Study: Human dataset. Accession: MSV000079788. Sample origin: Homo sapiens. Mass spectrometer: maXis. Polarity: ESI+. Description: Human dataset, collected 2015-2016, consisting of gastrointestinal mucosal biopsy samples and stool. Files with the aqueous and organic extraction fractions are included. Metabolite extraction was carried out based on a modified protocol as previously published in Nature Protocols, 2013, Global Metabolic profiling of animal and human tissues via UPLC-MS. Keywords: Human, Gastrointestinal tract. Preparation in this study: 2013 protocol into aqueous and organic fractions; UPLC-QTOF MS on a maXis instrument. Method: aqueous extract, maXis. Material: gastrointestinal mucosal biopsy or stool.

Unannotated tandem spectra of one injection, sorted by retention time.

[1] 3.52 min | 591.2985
102.0549(5) / 110.0709(7) / 120.0790(6) / 129.1020(13) / 147.0764(5) / 156.0806(4) / 171.0760(6) / 171.1134(5) / 175.1171(10) / 243.1356(4) / 307.0010(100) / 308.0040(13) / 308.9979(24) / 325.0125(5) / 369.6735(5) / 413.2169(5) / 493.3096(4) / 493.7303(4).

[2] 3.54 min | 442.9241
110.0705(35) / 120.0817(35) / 130.0859(24) / 136.0725(21) / 141.1029(20) / 147.1114(22) / 169.1343(34) / 173.1290(20) / 189.0859(42) / 197.1275(19) / 199.1768(20) / 215.1364(30) / 217.0811(72) / 248.1563(28) / 326.1775(23) / 327.1669(18) / 328.1674(18) / 330.1643(41) / 344.1908(100) / 345.1917(22) / 413.1954(24) / 441.2458(70).

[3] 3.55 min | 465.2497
102.0553(30) / 110.0716(29) / 120.0810(37) / 129.1020(100) / 130.0871(27) / 131.0443(18) / 136.0737(20) / 147.1098(29) / 159.0878(24) / 169.0980(26) / 173.0540(18) / 183.1103(56) / 183.1496(25) / 195.0795(26) / 201.1194(41) / 215.1079(22) / 221.1283(18) / 223.1553(28) / 244.1652(34) / 245.1663(18) / 270.1501(18) / 284.1218(24).

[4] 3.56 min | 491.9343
129.1030(87) / 130.0861(15) / 147.1134(28) / 171.1126(16) / 185.1658(14) / 186.1234(23) / 187.1068(29) / 189.0869(18) / 203.0660(17) / 217.0830(16) / 226.1561(19) / 244.1661(100) / 245.1681(17) / 272.0895(22) / 283.1405(32) / 290.0990(45) / 301.1524(25) / 302.1376(16) / 357.2492(17) / 370.1725(20) / 396.2247(22) / 414.2361(34).

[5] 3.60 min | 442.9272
102.0568(11) / 129.1019(40) / 130.0868(14) / 154.0513(11) / 169.1352(15) / 171.0762(12) / 182.1298(11) / 189.0873(45) / 197.1278(18) / 207.1304(16) / 215.1392(13) / 217.0819(71) / 242.1152(15) / 248.1619(40) / 316.1530(13) / 326.1883(14) / 327.1696(11) / 330.1684(23) / 344.1941(100) / 345.1970(20) / 413.2532(11) / 441.2466(28).

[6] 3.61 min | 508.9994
110.0711(29) / 120.0805(28) / 129.1016(58) / 136.0754(23) / 147.1117(20) / 159.1130(45) / 175.1181(13) / 186.1214(19) / 187.1052(14) / 197.1010(28) / 201.1272(17) / 208.0709(23) / 225.0968(100) / 226.1153(38) / 244.1261(16) / 261.1552(15) / 315.1651(23) / 316.1590(16) / 372.1884(17) / 388.1569(24) / 389.1654(12) / 390.1963(13).

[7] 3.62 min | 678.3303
102.0564(21) / 110.0696(22) / 120.0794(24) / 129.1017(100) / 157.0986(19) / 175.1197(18) / 181.0970(25) / 205.1005(24) / 208.0711(33) / 217.0796(24) / 225.0974(53) / 226.1192(35) / 233.1221(19) / 235.1171(21) / 240.1355(41) / 257.1206(18) / 261.1582(37) / 286.1677(26) / 311.1393(21) / 316.1570(18) / 388.1607(22) / 678.3229(24).

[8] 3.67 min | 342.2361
71.9277(9) / 88.9133(9) / 110.0711(19) / 129.1026(16) / 130.0643(9) / 137.9628(9) / 139.0865(12) / 140.0658(9) / 147.1102(9) / 155.0807(27) / 169.0930(11) / 183.1491(100) / 184.1512(26) / 185.1541(9) / 199.1136(9) / 211.1418(16) / 228.9917(14) / 229.1512(23) / 245.1830(14) / 246.1991(10) / 253.0517(10) / 270.1752(9).

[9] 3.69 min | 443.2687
129.1018(100) / 140.0700(55) / 143.1172(60) / 147.1122(20) / 157.0969(19) / 171.1117(34) / 173.1271(30) / 184.1066(21) / 185.0910(16) / 194.0907(18) / 201.1213(14) / 212.1020(34) / 228.1333(21) / 242.1852(14) / 262.1382(38) / 294.1438(15) / 299.2066(15) / 311.1699(20) / 327.2009(16) / 361.2053(15) / 382.2053(22) / 432.2409(24).

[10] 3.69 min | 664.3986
129.1013(100) / 140.0712(35) / 171.1121(25) / 184.1073(30) / 185.0918(47) / 202.1171(26) / 212.1020(70) / 230.1102(65) / 242.1843(34) / 262.1395(32) / 266.1479(34) / 294.1425(33) / 311.1699(44) / 312.1555(43) / 327.2008(40) / 329.1797(25) / 383.1895(25) / 432.2427(36) / 469.3100(30) / 622.0283(67) / 655.8950(52) / 656.3889(38).

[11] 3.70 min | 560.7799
102.0550(47) / 104.0536(21) / 129.1020(100) / 144.1015(36) / 155.0806(20) / 161.1269(38) / 171.0735(19) / 181.0582(17) / 199.0699(24) / 212.1388(25) / 219.0790(26) / 227.0642(31) / 230.1480(63) / 243.0962(29) / 245.0751(37) / 261.0903(29) / 358.1232(19) / 376.1167(16) / 402.3080(17) / 477.1621(16) / 503.3519(25) / 560.7767(24).

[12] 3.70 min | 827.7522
129.1021(100) / 130.1053(10) / 159.0781(9) / 183.1487(15) / 185.0911(9) / 187.0709(9) / 195.1111(8) / 213.0852(22) / 217.0815(11) / 226.1172(25) / 227.1209(8) / 240.0995(9) / 240.1324(24) / 244.1286(25) / 258.1058(11) / 308.1598(8) / 313.1862(11) / 344.1235(11) / 355.1610(7) / 373.1653(8) / 544.2067(10) / 656.3642(7).

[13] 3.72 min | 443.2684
112.0748(15) / 120.0795(17) / 129.1020(100) / 130.0849(26) / 136.0755(22) / 140.0696(42) / 143.1173(48) / 147.1123(30) / 155.1172(18) / 157.0953(18) / 171.1127(38) / 173.1283(35) / 184.1063(28) / 185.0929(23) / 194.0903(17) / 212.1011(30) / 228.1341(27) / 242.1856(16) / 262.1377(41) / 294.1436(15) / 311.1689(21) / 432.2436(21).

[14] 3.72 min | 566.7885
102.0567(17) / 110.0718(19) / 120.0813(26) / 129.0639(13) / 129.1015(33) / 130.0853(19) / 136.0739(21) / 147.1136(35) / 155.0810(13) / 169.0953(13) / 197.1285(60) / 201.0876(27) / 215.1384(100) / 226.1175(13) / 243.1342(18) / 260.1939(41) / 268.1722(14) / 300.0844(13) / 316.1144(17) / 318.0915(15) / 429.1279(21) / 431.1440(13).

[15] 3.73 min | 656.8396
129.1013(51) / 136.0632(18) / 147.1118(22) / 171.1476(22) / 183.1484(45) / 184.1076(22) / 185.0916(36) / 201.0839(19) / 201.1194(21) / 212.1024(100) / 244.1308(19) / 280.1636(18) / 325.1848(63) / 326.1853(18) / 348.1882(32) / 379.2337(23) / 534.7995(48) / 535.2978(19) / 548.2987(19) / 551.2414(18) / 645.3553(87) / 646.3470(23).

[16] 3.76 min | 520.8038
110.0724(47) / 120.0806(23) / 127.0864(76) / 129.1032(71) / 136.0755(27) / 147.1110(26) / 155.0811(100) / 159.0944(24) / 169.1344(42) / 173.1296(30) / 175.1201(37) / 197.1312(42) / 201.1245(38) / 215.1361(26) / 217.0835(37) / 243.1340(21) / 266.1466(31) / 270.1641(20) / 284.1599(19) / 330.1663(43) / 386.2139(19) / 413.2038(58).

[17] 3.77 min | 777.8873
102.0560(14) / 129.1034(24) / 133.0613(35) / 143.1189(31) / 144.0651(17) / 159.0759(13) / 187.0716(19) / 189.0868(11) / 199.0715(14) / 201.0888(21) / 215.1026(15) / 217.0824(17) / 227.0675(85) / 244.0932(24) / 245.0769(36) / 258.1089(26) / 286.1034(16) / 288.1196(25) / 298.1057(14) / 316.1149(100) / 317.1174(20) / 387.1526(60).

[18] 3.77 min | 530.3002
110.0720(66) / 120.0821(14) / 129.1029(18) / 138.0668(14) / 166.0622(17) / 167.0933(38) / 178.0614(19) / 195.0872(70) / 200.1404(18) / 204.1364(15) / 211.1189(13) / 222.0876(20) / 228.1337(47) / 239.1146(100) / 291.1665(24) / 308.1707(14) / 352.1980(25) / 406.1943(16) / 409.1861(21) / 466.2434(42) / 467.2420(19) / 505.2663(16).

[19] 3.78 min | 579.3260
110.0706(52) / 120.0812(56) / 129.1035(100) / 130.0650(35) / 130.0881(36) / 136.0761(43) / 159.0879(44) / 169.0972(42) / 175.1198(43) / 181.0934(50) / 183.0753(36) / 186.1241(36) / 187.1434(72) / 199.1051(36) / 200.1016(44) / 201.1229(35) / 213.0498(44) / 225.1227(39) / 283.1405(37) / 300.1197(37) / 312.1635(36) / 453.2327(42).

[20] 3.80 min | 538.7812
102.0539(22) / 110.0692(20) / 120.0801(22) / 129.1017(100) / 130.0845(13) / 130.1056(10) / 136.0740(10) / 147.1131(17) / 155.0801(13) / 173.0926(11) / 186.1254(9) / 201.0836(18) / 201.1208(15) / 213.0854(15) / 215.1380(17) / 216.1332(11) / 219.1087(12) / 226.1172(17) / 227.0998(11) / 240.1320(18) / 244.1253(12) / 344.1262(12).

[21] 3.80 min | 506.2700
110.0714(63) / 122.0697(33) / 129.1021(100) / 136.0753(55) / 137.0817(32) / 141.1002(45) / 172.0691(36) / 181.0993(32) / 185.1639(38) / 195.1124(35) / 200.1396(81) / 201.1208(52) / 213.0852(50) / 226.1157(55) / 229.1158(47) / 240.1461(33) / 241.0842(31) / 383.1698(39) / 400.2251(36) / 414.2273(31) / 440.1885(32) / 498.2839(31).

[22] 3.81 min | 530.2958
110.0705(100) / 115.0911(28) / 129.1019(76) / 141.1004(29) / 143.1183(28) / 159.0894(35) / 167.0909(34) / 169.1331(42) / 173.1261(29) / 183.1470(37) / 189.0856(30) / 195.0869(80) / 197.1314(33) / 201.1210(31) / 213.0858(30) / 217.0803(37) / 219.1494(33) / 228.1350(33) / 235.1176(35) / 237.1300(35) / 239.1160(42) / 352.1947(38).

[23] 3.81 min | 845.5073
129.1000(12) / 200.1014(7) / 201.1225(10) / 244.1260(7) / 331.1592(8) / 331.2316(17) / 343.1961(7) / 398.2417(10) / 402.1900(7) / 402.2710(11) / 416.2458(7) / 426.2336(8) / 428.2466(7) / 469.2343(8) / 487.2413(10) / 487.2838(7) / 497.2674(8) / 568.3068(8) / 586.3166(14) / 587.3215(7) / 602.3940(8) / 845.5062(100).

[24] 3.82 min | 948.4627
129.1027(6) / 133.0597(13) / 143.1166(5) / 169.0966(8) / 187.0706(8) / 215.0998(9) / 217.0790(5) / 227.0655(33) / 228.0681(8) / 245.0758(29) / 246.0788(8) / 258.1057(8) / 286.1038(7) / 288.1180(21) / 301.1486(23) / 316.1126(100) / 317.1147(18) / 369.1430(5) / 387.1495(54) / 388.1513(15) / 486.2194(10) / 948.4679(5).

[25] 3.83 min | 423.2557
110.0722(42) / 120.0796(28) / 129.1010(100) / 130.0856(48) / 145.0596(23) / 147.1125(59) / 157.0987(19) / 173.1280(87) / 181.1048(18) / 186.1237(22) / 187.1054(21) / 201.1212(79) / 226.1201(18) / 244.1277(18) / 244.1667(18) / 256.1676(21) / 260.1978(26) / 264.1301(19) / 272.1590(71) / 273.1613(18) / 313.1514(20) / 343.1960(26).

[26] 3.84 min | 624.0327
477.9883(5) / 540.0052(11) / 622.0292(100).

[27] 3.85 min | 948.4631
129.1022(11) / 133.0615(9) / 141.1018(6) / 171.1119(8) / 187.0701(7) / 227.0647(28) / 228.0677(7) / 245.0770(29) / 258.1076(10) / 286.1353(6) / 287.1030(7) / 288.1185(21) / 298.1033(8) / 301.1476(9) / 316.1129(100) / 317.1163(23) / 369.1415(7) / 372.1894(7) / 387.1509(52) / 388.1541(9) / 472.2050(6) / 486.2184(11).

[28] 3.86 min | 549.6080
102.0568(24) / 110.0709(27) / 120.0802(44) / 129.1015(100) / 141.0668(29) / 158.0905(25) / 159.0741(39) / 159.0911(25) / 171.1123(28) / 175.1168(66) / 183.1138(33) / 183.1477(29) / 185.1630(27) / 187.0706(26) / 198.1244(45) / 201.1211(53) / 226.1188(95) / 228.1308(25) / 229.1170(49) / 325.1861(49) / 361.2174(25) / 490.2570(47).

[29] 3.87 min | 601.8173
120.0786(59) / 127.0851(58) / 130.0869(36) / 147.1113(66) / 155.0799(62) / 159.0765(46) / 169.0960(35) / 169.1318(61) / 175.1183(38) / 186.1230(49) / 192.0760(34) / 197.1282(40) / 198.0885(34) / 209.1029(84) / 216.0987(34) / 248.1582(87) / 270.1070(40) / 322.1821(52) / 330.1648(34) / 413.2038(55) / 492.2899(100) / 492.7915(46).

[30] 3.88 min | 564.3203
110.0716(47) / 120.0825(40) / 129.1027(100) / 130.0849(53) / 147.1134(48) / 155.0808(39) / 159.0921(37) / 169.1322(36) / 183.1488(33) / 197.1267(45) / 201.1193(37) / 209.0924(37) / 217.0812(36) / 219.0793(30) / 231.0609(30) / 242.1124(33) / 248.1614(90) / 330.1662(54) / 409.2050(35) / 413.2047(63) / 492.2925(74) / 526.2894(43).

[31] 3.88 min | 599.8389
110.0709(32) / 120.0810(34) / 127.0865(49) / 129.1027(49) / 130.0870(30) / 141.0663(37) / 147.1124(66) / 155.0824(61) / 169.0959(27) / 197.1286(47) / 198.0876(28) / 209.1023(69) / 240.0973(28) / 248.1605(98) / 298.1393(27) / 330.1665(43) / 361.2436(29) / 413.2053(47) / 492.2945(100) / 492.7929(51) / 526.2882(49) / 527.2913(30).

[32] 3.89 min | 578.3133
110.0730(77) / 129.1030(68) / 136.0770(100) / 152.0807(31) / 158.0907(36) / 159.0903(57) / 173.1257(30) / 175.1195(42) / 181.0604(38) / 183.1116(44) / 183.1488(72) / 184.1069(31) / 195.0937(32) / 200.1397(46) / 201.1240(62) / 203.0675(31) / 211.1447(70) / 213.0878(47) / 217.0850(30) / 225.0966(68) / 226.1552(32) / 307.1357(31).

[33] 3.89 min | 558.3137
102.0569(27) / 120.0809(54) / 129.1022(100) / 136.0755(54) / 159.0903(75) / 159.1137(37) / 169.0999(28) / 170.0639(28) / 173.0938(23) / 173.1272(53) / 176.1212(24) / 187.1078(47) / 201.1229(52) / 213.1580(31) / 226.1174(34) / 226.1558(31) / 242.1469(25) / 255.1479(29) / 268.1666(24) / 327.1370(23) / 421.2775(27) / 470.1927(27).

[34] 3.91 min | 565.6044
102.0553(10) / 104.0531(8) / 129.1027(100) / 130.0860(14) / 130.1048(9) / 147.1128(18) / 185.0916(16) / 201.0854(13) / 209.0931(9) / 213.0870(38) / 215.1385(14) / 226.1185(28) / 240.1339(24) / 244.1293(20) / 247.0756(7) / 262.1399(29) / 344.1286(20) / 373.1780(8) / 391.1987(8) / 409.2082(26) / 415.1631(10) / 537.3044(11).

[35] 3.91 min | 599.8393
120.0805(49) / 127.0861(74) / 129.1035(28) / 141.0658(38) / 147.1136(58) / 155.0811(89) / 169.1335(45) / 197.1286(52) / 198.0878(55) / 201.1219(31) / 217.0816(34) / 240.0981(29) / 248.1602(73) / 294.1806(29) / 330.1649(42) / 413.2039(62) / 441.2709(28) / 492.2920(100) / 492.7939(51) / 498.2902(34) / 510.2557(26) / 526.2884(58).

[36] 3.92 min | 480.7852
103.0546(6) / 120.0812(100) / 121.0846(9) / 158.0924(17) / 165.1024(32) / 175.1190(23) / 181.0612(5) / 185.1668(9) / 186.0888(20) / 213.1604(5) / 226.0810(6) / 242.0798(11) / 243.1082(5) / 257.1623(13) / 259.1084(8) / 274.1872(11) / 276.1337(13) / 297.1174(8) / 299.1713(17) / 382.2095(5) / 387.2723(15) / 388.2709(5).

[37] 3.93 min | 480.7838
103.0540(7) / 116.0718(6) / 120.0806(100) / 121.0832(8) / 141.0665(6) / 158.0919(10) / 165.1019(35) / 166.1049(6) / 175.1183(22) / 181.0578(5) / 186.0882(23) / 226.0799(7) / 243.1075(5) / 252.0961(6) / 257.1603(11) / 259.1063(8) / 274.1859(9) / 276.1309(7) / 297.1182(6) / 299.1706(13) / 370.2431(7) / 387.2699(13).

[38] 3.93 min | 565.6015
104.0520(10) / 120.0804(9) / 129.1020(100) / 130.0859(16) / 130.1036(8) / 136.0739(8) / 147.1139(10) / 185.0909(13) / 201.0863(8) / 209.0936(8) / 213.0862(30) / 215.1371(12) / 226.1175(23) / 240.1339(26) / 244.1261(16) / 247.0722(7) / 262.1380(17) / 344.1259(13) / 373.1680(7) / 409.2072(14) / 415.1606(7) / 537.2986(10).

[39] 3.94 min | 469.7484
110.0710(85) / 120.0809(65) / 129.1007(23) / 130.0861(12) / 141.1009(22) / 169.0966(25) / 176.1051(22) / 181.1055(11) / 209.1017(26) / 221.1262(14) / 223.1542(12) / 249.1213(14) / 251.1497(13) / 262.1326(35) / 278.1259(12) / 280.1401(100) / 281.1415(12) / 308.1707(14) / 365.2249(13) / 377.1915(10) / 393.2235(22) / 462.2546(11).

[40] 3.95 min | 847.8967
120.0794(19) / 129.1028(100) / 130.1069(30) / 169.1376(27) / 185.0946(20) / 199.1057(21) / 216.0902(20) / 217.0804(20) / 226.1168(41) / 227.1023(25) / 229.0988(21) / 231.0984(22) / 240.1334(20) / 262.1340(35) / 355.1565(26) / 527.2356(19) / 567.2261(19) / 663.3327(19) / 683.3349(23) / 783.8477(30) / 845.4091(19) / 847.9026(50).

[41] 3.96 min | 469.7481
110.0709(100) / 120.0800(70) / 121.0835(10) / 129.1014(21) / 130.0854(14) / 141.1025(20) / 147.1120(10) / 169.0962(24) / 173.1265(9) / 176.1064(10) / 181.1047(18) / 186.0908(9) / 199.1064(10) / 209.1022(34) / 209.1364(10) / 251.1503(9) / 262.1319(29) / 280.1391(72) / 281.1439(19) / 308.1712(16) / 365.2266(11) / 393.2218(15).

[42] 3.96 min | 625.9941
110.0714(5) / 120.0811(5) / 129.1017(5) / 169.0995(5) / 280.1385(5) / 393.9681(5) / 478.9882(6) / 540.0070(4) / 541.0074(13) / 559.0190(6) / 622.0261(20) / 623.0298(100) / 624.0312(29).

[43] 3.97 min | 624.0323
477.9869(5) / 540.0042(11) / 622.0287(100).

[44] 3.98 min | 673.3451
116.0701(100) / 129.1022(30) / 173.1275(23) / 186.1253(10) / 187.1064(11) / 199.1059(9) / 201.1219(19) / 217.0811(14) / 229.1535(27) / 272.0865(11) / 283.1382(13) / 301.1500(11) / 396.2254(15) / 414.2327(36) / 487.2470(10) / 509.7311(13) / 513.3003(29) / 514.3051(10) / 559.2667(10) / 600.3345(14) / 605.2322(9) / 612.2949(12).

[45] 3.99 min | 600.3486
129.1020(100) / 140.0683(39) / 143.1173(49) / 171.1130(47) / 185.0911(51) / 200.1382(34) / 201.1221(42) / 202.1197(42) / 212.1007(72) / 228.1326(38) / 230.1130(65) / 233.1107(35) / 242.1860(50) / 256.1635(34) / 294.1407(65) / 299.2055(45) / 311.1685(52) / 312.1535(48) / 327.2015(43) / 329.1825(45) / 382.2083(40) / 383.1891(36).

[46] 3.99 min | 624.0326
477.9877(5) / 540.0040(12) / 622.0291(100).

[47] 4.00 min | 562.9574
110.0706(55) / 115.0840(20) / 120.0810(100) / 129.1022(92) / 159.0928(41) / 175.1190(29) / 185.0889(23) / 185.1602(19) / 187.1067(23) / 198.1218(21) / 211.1463(24) / 213.0840(19) / 215.0996(18) / 217.1375(17) / 226.1196(37) / 226.1549(20) / 240.1314(21) / 249.1197(45) / 277.1203(20) / 283.1758(18) / 315.1621(29) / 344.1416(19).

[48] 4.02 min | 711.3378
102.0561(35) / 106.0515(33) / 110.0696(36) / 120.0804(62) / 129.1010(100) / 136.0724(32) / 155.0804(42) / 183.1494(28) / 187.0739(34) / 197.0658(27) / 201.0877(28) / 201.1215(44) / 213.0853(64) / 226.1186(48) / 226.1583(38) / 227.1025(30) / 244.1276(34) / 251.1078(27) / 268.1223(28) / 288.1335(28) / 370.1547(29) / 517.2061(32).

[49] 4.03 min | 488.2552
110.0703(36) / 120.0802(100) / 129.1019(75) / 130.0639(21) / 130.0962(20) / 136.0741(64) / 141.1016(25) / 155.0827(35) / 157.0984(18) / 159.1138(17) / 173.1250(22) / 183.1492(17) / 185.0880(18) / 200.1393(26) / 201.1223(47) / 212.1307(19) / 214.1180(23) / 215.1384(18) / 226.1496(17) / 227.0947(25) / 244.0944(19) / 245.1290(29).

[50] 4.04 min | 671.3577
101.0702(29) / 129.1018(51) / 155.0808(44) / 169.1324(58) / 185.0903(24) / 195.0744(30) / 197.1273(35) / 204.1342(100) / 212.1015(42) / 213.0874(28) / 228.1325(26) / 254.1507(34) / 284.1568(30) / 345.1319(32) / 400.2524(49) / 427.2638(30) / 457.2728(82) / 516.2571(96) / 517.2590(30) / 587.2951(61) / 604.3195(29) / 657.3885(51).

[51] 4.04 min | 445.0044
104.0535(26) / 110.0719(80) / 127.0852(26) / 129.1009(98) / 141.1019(30) / 143.0810(100) / 147.1120(32) / 155.0814(35) / 178.1358(25) / 185.0910(42) / 187.1058(74) / 191.0837(52) / 201.1231(56) / 213.0860(82) / 215.1023(28) / 223.1552(68) / 226.1525(75) / 246.1798(39) / 251.1495(51) / 283.1758(41) / 312.1539(28) / 427.1816(47).

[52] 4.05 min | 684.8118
110.0705(74) / 120.0646(59) / 120.0816(80) / 129.1010(73) / 136.0723(71) / 143.1161(70) / 152.0590(46) / 155.0788(55) / 169.1358(60) / 186.1207(64) / 189.0916(46) / 213.0823(50) / 228.1333(100) / 229.0983(50) / 240.1355(45) / 246.0861(52) / 285.1508(93) / 391.1931(55) / 404.1513(57) / 461.1873(45) / 534.2596(71) / 676.3038(44).

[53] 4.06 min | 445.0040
110.0705(100) / 129.1028(76) / 130.0857(26) / 141.1012(14) / 143.0816(82) / 147.1107(39) / 155.0799(31) / 173.1281(28) / 178.1328(21) / 185.0910(58) / 187.1077(60) / 191.0830(36) / 201.1206(35) / 213.0852(38) / 223.1537(22) / 226.1543(48) / 228.1644(15) / 246.1809(21) / 251.1502(36) / 256.1709(16) / 366.1753(26) / 427.1826(20).

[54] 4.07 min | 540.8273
110.0712(36) / 120.0789(31) / 129.0642(22) / 129.1014(100) / 130.0488(26) / 130.1028(22) / 136.0753(26) / 147.0767(50) / 157.0958(69) / 183.1483(23) / 187.0687(21) / 188.0721(19) / 200.1025(17) / 211.1429(22) / 229.1177(18) / 237.1309(18) / 246.1457(25) / 253.1641(28) / 258.1091(20) / 398.2460(22) / 456.2741(18) / 469.2873(27).

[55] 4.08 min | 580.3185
110.0706(55) / 120.0804(70) / 129.1012(100) / 136.0747(36) / 155.0825(32) / 167.0916(29) / 175.1185(23) / 195.0881(39) / 201.0844(36) / 201.1231(29) / 211.1186(36) / 215.1353(23) / 218.1475(20) / 222.0859(30) / 235.1210(20) / 239.1123(70) / 244.1651(19) / 250.1479(18) / 251.1511(33) / 272.1236(19) / 283.1427(20) / 352.1962(40).

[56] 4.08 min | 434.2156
102.0539(16) / 110.0705(100) / 120.0792(84) / 129.0663(15) / 129.1024(53) / 130.0850(15) / 136.0763(58) / 147.1115(22) / 155.0818(26) / 159.0905(15) / 167.0903(30) / 173.0896(17) / 195.0857(22) / 201.0855(31) / 201.1235(25) / 212.0996(17) / 222.0872(16) / 235.1155(18) / 239.1123(56) / 240.0985(15) / 288.1742(17) / 352.1960(33).

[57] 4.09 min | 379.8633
104.0540(23) / 110.0709(22) / 120.0805(50) / 129.1027(100) / 130.0861(32) / 147.1126(27) / 167.0791(18) / 177.1016(17) / 183.1127(16) / 199.1048(14) / 200.1351(21) / 201.0667(19) / 213.0854(18) / 225.1027(27) / 227.0998(24) / 242.1256(21) / 242.1772(14) / 260.2017(14) / 276.1682(15) / 288.1416(26) / 343.1728(15) / 358.1406(17).

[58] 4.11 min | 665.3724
110.0719(26) / 120.0799(21) / 129.1029(41) / 136.0755(23) / 145.0600(24) / 156.0726(18) / 159.0936(21) / 175.1193(22) / 185.1700(19) / 195.0742(20) / 201.1181(18) / 213.0869(23) / 213.1606(15) / 231.1005(22) / 235.1078(16) / 240.1332(19) / 300.1485(21) / 381.1336(16) / 540.0017(31) / 562.8118(16) / 622.0244(100) / 623.0337(19).

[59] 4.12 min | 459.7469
101.0708(11) / 110.0712(94) / 120.0805(49) / 129.1017(18) / 130.0861(13) / 136.0755(100) / 147.1122(18) / 166.0596(27) / 174.0912(11) / 192.1010(13) / 195.0867(12) / 200.1022(11) / 207.1226(23) / 225.0974(11) / 235.1174(50) / 237.1223(61) / 238.1241(12) / 257.1393(17) / 282.1187(10) / 283.1416(18) / 285.1340(12) / 400.1600(20).

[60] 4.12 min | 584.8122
110.0710(100) / 116.0693(29) / 120.0806(63) / 127.0841(37) / 129.0659(29) / 129.1019(95) / 136.0740(38) / 173.1281(27) / 175.1175(30) / 184.1086(25) / 195.0876(30) / 212.1015(44) / 213.0853(36) / 226.1169(43) / 233.1623(27) / 287.1472(28) / 290.1665(26) / 343.6844(28) / 493.2844(26) / 549.3175(42) / 558.0101(52) / 584.8127(28).

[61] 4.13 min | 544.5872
110.0707(61) / 120.0806(39) / 129.0660(27) / 129.1032(39) / 130.0649(29) / 136.0760(46) / 141.1004(41) / 147.1126(32) / 156.1078(24) / 170.0559(24) / 182.0922(24) / 185.1611(25) / 195.0864(44) / 195.1081(24) / 201.1226(100) / 211.1416(27) / 229.1140(25) / 230.1171(29) / 270.1155(24) / 337.1979(27) / 513.3112(30) / 540.7795(26).

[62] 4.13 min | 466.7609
110.0712(42) / 120.0810(22) / 129.1014(38) / 131.0805(100) / 132.0821(25) / 136.0749(46) / 143.1163(23) / 145.0971(33) / 147.1133(34) / 159.0894(100) / 173.0910(43) / 183.1122(52) / 186.1227(20) / 201.1233(25) / 204.1323(94) / 235.1169(19) / 237.1220(37) / 254.1496(35) / 272.1585(21) / 345.1887(21) / 390.2125(66) / 391.2126(22).

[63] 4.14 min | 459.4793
110.0716(100) / 120.0808(48) / 129.1021(8) / 130.0857(13) / 136.0756(91) / 137.0785(8) / 147.1121(15) / 162.1015(10) / 166.0604(18) / 174.0907(11) / 192.1019(11) / 195.0867(9) / 207.1230(14) / 212.1167(8) / 225.0971(10) / 235.1174(38) / 237.1226(49) / 257.1374(15) / 282.1190(8) / 283.1432(9) / 285.1337(13) / 400.1601(12).
